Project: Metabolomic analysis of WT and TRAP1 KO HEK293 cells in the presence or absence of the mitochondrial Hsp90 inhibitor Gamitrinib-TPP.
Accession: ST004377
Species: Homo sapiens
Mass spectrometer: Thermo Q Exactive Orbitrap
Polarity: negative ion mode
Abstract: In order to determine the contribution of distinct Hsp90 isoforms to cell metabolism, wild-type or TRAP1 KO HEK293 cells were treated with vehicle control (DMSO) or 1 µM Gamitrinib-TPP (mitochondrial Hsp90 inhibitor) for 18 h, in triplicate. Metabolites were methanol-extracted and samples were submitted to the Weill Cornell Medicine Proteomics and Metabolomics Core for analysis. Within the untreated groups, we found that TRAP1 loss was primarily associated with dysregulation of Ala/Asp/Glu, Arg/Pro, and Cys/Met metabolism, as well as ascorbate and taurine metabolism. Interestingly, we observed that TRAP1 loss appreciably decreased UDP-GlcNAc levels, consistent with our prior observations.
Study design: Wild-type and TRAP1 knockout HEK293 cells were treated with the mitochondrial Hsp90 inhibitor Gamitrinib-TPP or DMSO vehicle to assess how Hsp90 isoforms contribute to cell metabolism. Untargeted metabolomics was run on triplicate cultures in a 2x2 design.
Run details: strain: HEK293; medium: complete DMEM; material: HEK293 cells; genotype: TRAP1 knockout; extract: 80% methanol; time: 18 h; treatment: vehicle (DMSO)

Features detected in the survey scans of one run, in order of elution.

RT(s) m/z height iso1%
558 97.004 3.0e4 -
559 155.046 1.9e5 -
559 239.040 9.5e4 -
559 215.067 3.3e4 -
559 115.023 3.2e4 -
559 212.999 3.0e4 -
561 321.043 5.0e4 -
561 362.146 2.8e4 -
561 230.103 2.7e4 -
562 233.978 6.9e4 -
562 218.963 4.0e4 -
563 233.078 2.6e4 -
565 340.924 3.1e4 -
566 192.034 1.1e5 -
566 381.009 1.1e5 -
566 463.012 5.9e4 -
566 155.010 3.0e4 -
566 132.954 2.5e4 -
566 274.037 2.4e4 -
567 124.004 8.7e4 -
567 168.078 7.5e4 -
567 227.077 2.6e4 -
568 102.056 8.4e4 -
568 270.935 3.0e4 -
570 285.046 7.1e4 -
570 323.096 3.3e4 -
570 115.023 3.1e4 -
570 216.046 2.8e4 -
570 545.015 2.6e4 -
571 232.925 3.0e5 -
571 235.954 2.9e5 -
571 210.932 2.7e5 -
571 154.947 2.7e5 -
571 244.067 2.4e5 -
571 174.955 2.3e5 -
571 246.981 2.1e5 -
571 241.093 1.5e5 -
571 214.049 7.5e4 -
571 292.946 7.3e4 -
571 288.909 6.3e4 -
571 336.964 5.7e4 -
571 142.996 4.7e4 -
571 371.137 2.8e4 -
571 287.912 2.5e4 -
572 143.991 1.3e5 -
572 313.931 9.5e4 -
572 262.955 8.7e4 -
572 209.934 8.3e4 -
572 145.062 6.5e4 -
572 178.072 5.5e4 -
572 181.064 4.7e4 -
572 233.924 4.6e4 -
572 195.906 3.1e4 -
572 236.953 2.8e4 -
572 270.943 2.4e4 -
574 99.006 2.8e5 -
574 254.961 1.6e5 -
574 234.976 5.3e4 -
574 220.945 4.8e4 -
574 336.899 4.6e4 -
574 302.948 4.1e4 -
574 492.991 3.4e4 -
574 234.922 3.3e4 -
574 181.080 3.3e4 -
574 155.947 3.1e4 -
575 181.010 1.6e5 -
575 286.912 1.4e5 -
575 310.902 5.4e4 -
575 314.928 3.5e4 -
575 205.083 2.9e4 -
576 194.906 1.4e5 -
576 204.971 1.1e5 -
576 278.987 5.3e4 -
576 272.883 2.7e4 -
578 124.004 8.5e4 -
578 368.977 5.0e4 -
578 211.931 2.9e4 -
579 328.984 1.1e5 -
579 115.023 3.0e4 -
579 314.982 2.8e4 -
579 450.980 2.7e4 -
579 118.030 2.6e4 -
579 150.031 2.5e4 -
580 206.067 3.9e4 -
580 159.030 2.7e4 -
582 222.135 1.2e5 -
582 410.987 8.0e4 -
582 198.976 6.7e4 -
582 369.121 3.3e4 -
583 426.961 3.7e4 -
583 131.046 2.6e4 -
583 108.020 2.4e4 -
583 421.002 2.4e4 -
584 187.098 3.2e5 -
584 137.987 6.2e4 -
586 383.115 1.6e5 22
586 175.072 8.2e4 -
586 403.000 7.7e4 -
586 360.990 6.8e4 -
586 427.019 6.4e4 -
586 418.967 2.9e4 -
586 465.117 2.7e4 -
586 185.155 2.6e4 -
586 155.021 2.5e4 -
586 132.947 2.5e4 -
587 181.029 2.5e5 -
587 124.004 8.8e4 -
587 286.974 7.5e4 -
587 252.066 6.0e4 -
587 344.958 6.0e4 -
587 280.978 5.0e4 -
587 447.035 4.2e4 -
587 140.973 2.9e4 -
587 122.033 2.8e4 -
587 196.029 2.5e4 -
587 217.108 2.4e4 -
588 345.016 1.8e5 -
588 116.929 1.3e5 -
588 141.011 9.0e4 -
588 365.032 8.3e4 -
588 209.004 6.5e4 -
588 235.020 4.6e4 -
588 328.045 4.4e4 -
588 362.982 3.7e4 -
588 282.958 3.4e4 -
588 155.010 2.8e4 -
590 387.026 2.6e5 11
590 263.013 2.1e5 -
590 403.083 1.4e5 15
590 469.030 7.5e4 -
590 307.084 5.9e4 -
590 253.031 3.5e4 -
590 383.065 3.2e4 -
590 170.082 3.1e4 -
590 359.036 3.0e4 -
590 219.175 2.9e4 -
590 166.051 2.5e4 -
591 261.059 3.2e5 -
591 116.973 2.9e5 -
591 320.997 1.6e5 -
591 238.994 1.5e5 -
591 246.042 1.3e5 -
591 291.008 4.1e4 -
591 215.117 3.9e4 -
591 134.025 2.5e4 -
592 153.017 2.2e5 -
592 201.038 1.5e5 -
592 143.021 1.2e5 -
592 182.046 3.2e4 -
592 358.946 2.8e4 -
592 277.129 2.6e4 -
593 215.024 1.7e5 -
593 171.027 1.2e5 -
593 89.022 8.0e4 -
593 226.065 5.4e4 -
593 260.975 5.3e4 -
593 419.058 4.7e4 -
593 243.049 4.5e4 -
593 142.026 4.0e4 -
593 283.041 3.7e4 -
593 179.042 3.4e4 -
593 442.993 3.1e4 -
595 285.083 2.5e5 -
595 337.054 8.6e4 -
595 244.056 5.5e4 -
595 449.109 5.3e4 -
595 239.023 4.5e4 -
595 352.105 4.2e4 -
595 443.010 3.9e4 -
595 262.063 3.9e4 -
595 531.111 3.7e4 -
595 115.029 3.2e4 -
596 222.044 1.3e5 -
596 118.970 9.9e4 -
596 178.973 9.7e4 -
596 402.108 7.5e4 -
596 343.062 6.7e4 -
596 211.040 6.4e4 -
596 248.973 3.8e4 -
596 179.070 3.7e4 -
596 144.041 3.4e4 -
596 155.009 3.4e4 -
596 321.069 3.3e4 -
597 179.064 1.4e5 -
597 119.039 5.4e4 -
597 268.068 3.7e4 -
597 168.030 3.2e4 -
597 130.040 3.2e4 -
597 102.031 3.0e4 -
598 277.033 1.3e5 -
598 216.013 3.8e4 -
598 294.058 3.7e4 -
598 118.041 2.6e4 -
600 212.055 1.2e5 -
600 458.075 7.2e4 -
600 215.047 7.0e4 -
600 179.067 6.7e4 -
600 217.019 4.7e4 -
600 101.021 3.7e4 -
600 189.077 3.6e4 -
